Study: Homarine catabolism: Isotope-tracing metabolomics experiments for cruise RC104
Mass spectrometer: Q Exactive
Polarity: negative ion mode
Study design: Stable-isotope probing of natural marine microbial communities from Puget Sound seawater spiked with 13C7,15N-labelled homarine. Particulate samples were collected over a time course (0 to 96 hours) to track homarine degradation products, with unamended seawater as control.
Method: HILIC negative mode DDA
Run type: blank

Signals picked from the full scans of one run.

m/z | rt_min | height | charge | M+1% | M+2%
91.0288 | 9.56 | 2.6e5 | - | - | -
145.0508 | 9.56 | 2.1e5 | - | - | -
131.0351 | 9.56 | 1.2e5 | - | - | -
214.0807 | 9.58 | 1.4e5 | 1 | 10 | -
182.8240 | 9.60 | 5.0e5 | - | - | -
61.0004 | 9.62 | 1.7e5 | - | - | -
61.1149 | 9.62 | 1.2e5 | - | - | -
250.7384 | 9.68 | 2.6e5 | - | - | -
184.8220 | 9.68 | 2.4e5 | - | - | -
248.7405 | 9.68 | 1.2e5 | - | - | -
252.7360 | 9.70 | 1.6e5 | - | - | -
241.7574 | 9.70 | 1.4e5 | - | - | -
206.7884 | 9.79 | 2.4e5 | - | - | -
208.7857 | 9.79 | 1.3e5 | - | - | -
204.7908 | 9.81 | 2.1e5 | - | - | -
178.8145 | 9.81 | 1.6e5 | - | - | -
176.8164 | 9.81 | 1.4e5 | - | - | -
209.9483 | 9.83 | 1.6e6 | 1 | 13 | 2
197.8072 | 9.83 | 7.9e5 | 1 | 2 | -
195.8100 | 9.83 | 5.7e5 | 1 | 3 | -
155.9100 | 9.83 | 3.5e5 | - | - | -
183.9299 | 9.83 | 1.4e5 | - | - | -
61.1150 | 9.87 | 1.1e5 | - | - | -
211.9460 | 9.89 | 1.8e5 | - | - | -
199.8042 | 9.91 | 3.5e5 | 1 | 3 | 23
184.9264 | 9.93 | 5.7e5 | - | - | -
61.0007 | 9.93 | 1.6e5 | - | - | -
182.9292 | 9.95 | 1.5e6 | - | - | -
174.8385 | 9.95 | 1.2e5 | 1 | 12 | 62
138.8744 | 9.97 | 1.9e5 | - | - | -
61.9870 | 9.99 | 1.8e6 | - | - | -
159.9044 | 9.99 | 1.6e5 | - | - | -
61.0004 | 9.99 | 1.4e5 | - | - | -
157.9072 | 10.01 | 7.9e5 | - | - | -
134.8637 | 10.04 | 2.6e5 | - | - | -
136.8763 | 10.04 | 2.3e5 | - | - | -
164.8383 | 10.08 | 1.1e5 | - | - | -
155.9100 | 10.10 | 1.1e6 | 1 | 11 | -
138.8744 | 10.10 | 2.0e5 | - | - | -
208.9340 | 10.10 | 1.1e5 | - | - | -
